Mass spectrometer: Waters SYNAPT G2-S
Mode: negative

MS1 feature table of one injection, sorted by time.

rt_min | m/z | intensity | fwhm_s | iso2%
3.94 | 507.202 | 4.8e2 | 28 | -
3.94 | 445.193 | 3.9e2 | 23 | -
3.94 | 432.190 | 3.6e2 | 85 | -
3.94 | 424.125 | 3.0e2 | 28 | -
4.02 | 193.086 | 1.5e3 | 15 | -
4.02 | 443.090 | 6.4e2 | 28 | -
4.02 | 285.129 | 6.1e2 | 36 | -
4.02 | 316.119 | 5.7e2 | 45 | -
4.02 | 185.060 | 4.3e2 | 28 | -
4.02 | 499.170 | 4.0e2 | 43 | -
4.02 | 322.129 | 3.9e2 | 23 | -
4.02 | 407.088 | 2.1e2 | 32 | -
4.02 | 289.117 | 2.1e2 | 32 | -
4.08 | 451.152 | 1.3e3 | 16 | -
4.08 | 309.128 | 9.0e2 | 20 | -
4.08 | 363.010 | 6.4e2 | 28 | -
4.08 | 384.931 | 5.2e2 | 36 | -
4.08 | 505.131 | 5.1e2 | 45 | -
4.08 | 240.903 | 3.1e2 | 33 | -
4.16 | 437.102 | 1.3e3 | 25 | -
4.16 | 528.108 | 1.3e3 | 21 | -
4.16 | 540.203 | 1.1e3 | 23 | -
4.16 | 271.025 | 1.0e3 | 28 | -
4.16 | 473.096 | 5.4e2 | 20 | -
4.22 | 287.020 | 1.4e3 | 13 | -
4.22 | 263.089 | 1.3e3 | 28 | -
4.22 | 169.086 | 1.2e3 | 25 | -
4.22 | 471.177 | 1.1e3 | 33 | -
4.22 | 539.238 | 9.1e2 | 28 | -
4.22 | 279.083 | 7.2e2 | 36 | -
4.22 | 311.021 | 6.6e2 | 43 | -
4.22 | 409.144 | 4.0e2 | 28 | -
4.22 | 254.915 | 3.2e2 | 36 | -
4.22 | 539.164 | 1.9e2 | 25 | -
4.30 | 425.138 | 1.4e3 | 15 | -
4.30 | 179.071 | 7.3e2 | 20 | -
4.30 | 397.854 | 4.7e2 | 61 | -
4.30 | 287.054 | 4.2e2 | 53 | -
4.36 | 431.185 | 1.4e3 | 56 | -
4.36 | 411.196 | 8.5e2 | 33 | -
4.36 | 371.131 | 6.3e2 | 25 | -
4.36 | 521.156 | 2.3e2 | 28 | -
4.41 | 325.035 | 1.4e3 | 33 | -
4.41 | 183.101 | 1.3e3 | 25 | -
4.41 | 265.103 | 1.2e3 | 20 | -
4.41 | 441.131 | 1.2e3 | 23 | -
4.41 | 364.043 | 1.0e3 | 12 | -
4.41 | 387.179 | 9.8e2 | 32 | -
4.41 | 386.147 | 6.4e2 | 23 | -
4.41 | 167.071 | 5.2e2 | 23 | -
4.41 | 245.080 | 3.5e2 | 36 | -
4.41 | 475.152 | 3.1e2 | 28 | -
4.41 | 461.195 | 2.5e2 | 28 | -
4.49 | 489.129 | 6.2e2 | 28 | -
4.49 | 199.132 | 3.3e2 | 23 | -
4.55 | 429.168 | 1.3e3 | 17 | -
4.55 | 277.162 | 1.2e3 | 28 | -
4.55 | 291.085 | 3.7e2 | 85 | -
4.55 | 143.935 | 3.0e2 | 104 | -
4.63 | 285.077 | 1.2e3 | 16 | -
4.63 | 334.128 | 4.5e2 | 81 | -
4.63 | 291.881 | 2.3e2 | 32 | -
4.69 | 616.269 | 1.1e3 | 21 | -
4.69 | 269.136 | 1.1e3 | 15 | -
4.69 | 273.042 | 1.1e3 | 21 | -
4.69 | 563.121 | 8.4e2 | 25 | -
4.69 | 609.241 | 3.4e2 | 60 | -
4.77 | 313.035 | 1.2e3 | 25 | -
4.77 | 389.178 | 1.2e3 | 23 | -
4.77 | 269.099 | 8.9e2 | 25 | -
4.77 | 341.029 | 5.7e2 | 28 | -
4.77 | 297.898 | 3.2e2 | 16 | -
4.83 | 221.078 | 1.4e3 | 20 | -
4.83 | 150.915 | 2.8e2 | 40 | -
4.83 | 491.111 | 2.4e2 | 32 | -
4.88 | 384.930 | 5.1e2 | 76 | -
4.88 | 339.862 | 4.7e2 | 96 | -
4.88 | 149.907 | 4.5e2 | 76 | -
4.88 | 379.080 | 2.8e2 | 33 | -
4.88 | 375.872 | 2.8e2 | 64 | -
4.88 | 514.887 | 2.6e2 | 56 | -
4.88 | 238.931 | 1.6e2 | 25 | -
4.96 | 519.179 | 1.2e3 | 21 | -
4.96 | 137.097 | 7.0e2 | 36 | -
4.96 | 317.876 | 4.3e2 | 116 | -
4.96 | 243.880 | 4.3e2 | 45 | -
4.96 | 271.873 | 3.3e2 | 56 | -
4.96 | 268.866 | 2.4e2 | 28 | -
5.02 | 535.207 | 1.5e3 | 20 | -
5.02 | 347.202 | 8.2e2 | 28 | -
5.02 | 388.163 | 4.2e2 | 20 | -
5.02 | 102.957 | 3.9e2 | 40 | -
5.02 | 247.094 | 2.7e2 | 68 | -
5.02 | 465.841 | 2.2e2 | 56 | -
5.10 | 411.121 | 1.3e3 | 16 | -
5.10 | 243.878 | 7.5e2 | 144 | -
5.10 | 501.187 | 4.5e2 | 36 | -
5.10 | 452.916 | 4.0e2 | 68 | -
5.10 | 263.127 | 4.0e2 | 36 | -
5.10 | 365.881 | 3.4e2 | 40 | -
5.10 | 401.077 | 3.3e2 | 16 | -
5.10 | 475.827 | 2.3e2 | 44 | -
5.10 | 443.089 | 2.1e2 | 25 | -
5.10 | 387.233 | 2.1e2 | 20 | -
5.16 | 387.196 | 1.3e3 | 21 | -
5.16 | 429.130 | 9.9e2 | 15 | -
5.16 | 289.882 | 9.8e2 | 53 | -
5.16 | 146.961 | 9.7e2 | 88 | -
5.16 | 304.911 | 4.6e2 | 56 | -
5.16 | 378.913 | 4.5e2 | 84 | -
5.16 | 441.168 | 4.3e2 | 20 | -
5.16 | 520.901 | 3.4e2 | 53 | -
5.24 | 396.106 | 1.4e3 | 20 | -
5.24 | 101.941 | 1.2e3 | 96 | -
5.24 | 195.912 | 1.2e3 | 93 | -
5.24 | 425.139 | 1.1e3 | 12 | -
5.24 | 254.924 | 7.2e2 | 20 | -
5.24 | 146.938 | 3.1e2 | 31 | -
5.24 | 210.949 | 2.2e2 | 28 | -
5.24 | 175.958 | 2.2e2 | 28 | -
5.29 | 316.944 | 1.0e3 | 81 | -
5.29 | 242.942 | 9.1e2 | 124 | -
5.29 | 407.188 | 8.5e2 | 20 | -
5.29 | 447.218 | 8.3e2 | 15 | -
5.29 | 523.210 | 8.1e2 | 25 | -
5.29 | 158.978 | 4.6e2 | 28 | -
5.29 | 167.918 | 4.3e2 | 44 | -
5.29 | 339.014 | 4.2e2 | 28 | -
5.29 | 196.912 | 2.2e2 | 28 | -
5.29 | 291.880 | 2.2e2 | 31 | -
5.29 | 161.925 | 2.1e2 | 44 | -
5.35 | 525.225 | 8.5e2 | 41 | -
5.35 | 285.040 | 7.8e2 | 23 | -
5.35 | 507.142 | 6.9e2 | 25 | -
5.35 | 164.927 | 3.6e2 | 53 | -
5.35 | 162.893 | 2.5e2 | 53 | -
5.35 | 102.949 | 2.5e2 | 28 | -
5.43 | 469.165 | 1.1e3 | 21 | -
5.43 | 151.923 | 1.1e3 | 76 | -
5.43 | 180.972 | 1.0e3 | 84 | -
5.43 | 310.928 | 5.4e2 | 76 | -
5.43 | 241.106 | 3.4e2 | 36 | -
5.43 | 487.158 | 2.1e2 | 33 | -
5.43 | 446.899 | 1.9e2 | 36 | -
5.49 | 397.107 | 1.3e3 | 28 | -
5.49 | 283.047 | 5.3e2 | 21 | -
5.49 | 299.019 | 4.6e2 | 21 | -
5.49 | 254.915 | 4.5e2 | 68 | -
5.49 | 274.884 | 2.1e2 | 61 | -
5.57 | 217.016 | 1.5e3 | 12 | -
5.57 | 383.129 | 1.5e3 | 16 | -
5.57 | 237.906 | 3.9e2 | 40 | -
5.57 | 407.844 | 2.7e2 | 63 | -
5.62 | 421.107 | 1.3e3 | 16 | -
5.62 | 207.930 | 4.9e2 | 118 | -
5.70 | 181.084 | 8.6e2 | 23 | -
5.70 | 381.113 | 8.4e2 | 20 | -
5.70 | 349.197 | 7.5e2 | 43 | -
5.70 | 163.075 | 6.1e2 | 16 | -
5.70 | 523.133 | 2.8e2 | 28 | -
5.70 | 171.100 | 1.6e2 | 20 | -
5.76 | 375.161 | 1.3e3 | 41 | -
5.76 | 453.130 | 1.1e3 | 25 | -
5.76 | 423.121 | 9.9e2 | 60 | -
5.76 | 407.127 | 7.5e2 | 20 | -
5.82 | 433.106 | 1.5e3 | 20 | -
5.90 | 391.155 | 1.2e3 | 25 | -
5.90 | 253.105 | 1.0e3 | 20 | -
5.90 | 457.197 | 1.0e3 | 28 | -
5.90 | 483.177 | 8.7e2 | 37 | -
5.90 | 499.171 | 8.6e2 | 24 | -
5.90 | 407.089 | 6.4e2 | 65 | -
5.90 | 417.168 | 4.3e2 | 35 | -
5.96 | 369.059 | 1.4e3 | 45 | -
5.96 | 563.238 | 1.1e3 | 17 | -
5.96 | 471.178 | 1.1e3 | 45 | -
5.96 | 435.179 | 1.1e3 | 20 | -
5.96 | 413.138 | 8.2e2 | 17 | -
5.96 | 493.163 | 4.2e2 | 25 | -
5.96 | 469.126 | 3.5e2 | 32 | -
6.04 | 447.120 | 1.1e3 | 24 | -
6.04 | 745.212 | 1.0e3 | 24 | -
6.04 | 517.121 | 6.0e2 | 37 | -
6.04 | 443.145 | 6.0e2 | 33 | -
6.04 | 209.078 | 5.4e2 | 25 | -
6.10 | 336.144 | 8.0e2 | 33 | -
6.10 | 515.108 | 3.6e2 | 33 | -
6.10 | 454.134 | 3.2e2 | 48 | -
6.18 | 355.100 | 1.3e3 | 12 | -
6.18 | 331.208 | 1.2e3 | 20 | -
6.18 | 399.159 | 1.1e3 | 29 | -
6.18 | 245.078 | 1.0e3 | 45 | -
6.18 | 362.156 | 6.5e2 | 50 | -
6.18 | 435.122 | 6.2e2 | 40 | -
6.18 | 327.104 | 5.2e2 | 29 | -
6.18 | 344.150 | 4.4e2 | 33 | -
6.24 | 433.144 | 1.3e3 | 20 | -
6.24 | 211.096 | 1.2e3 | 15 | -
6.24 | 360.142 | 1.2e3 | 12 | -
6.24 | 289.104 | 9.7e2 | 37 | -
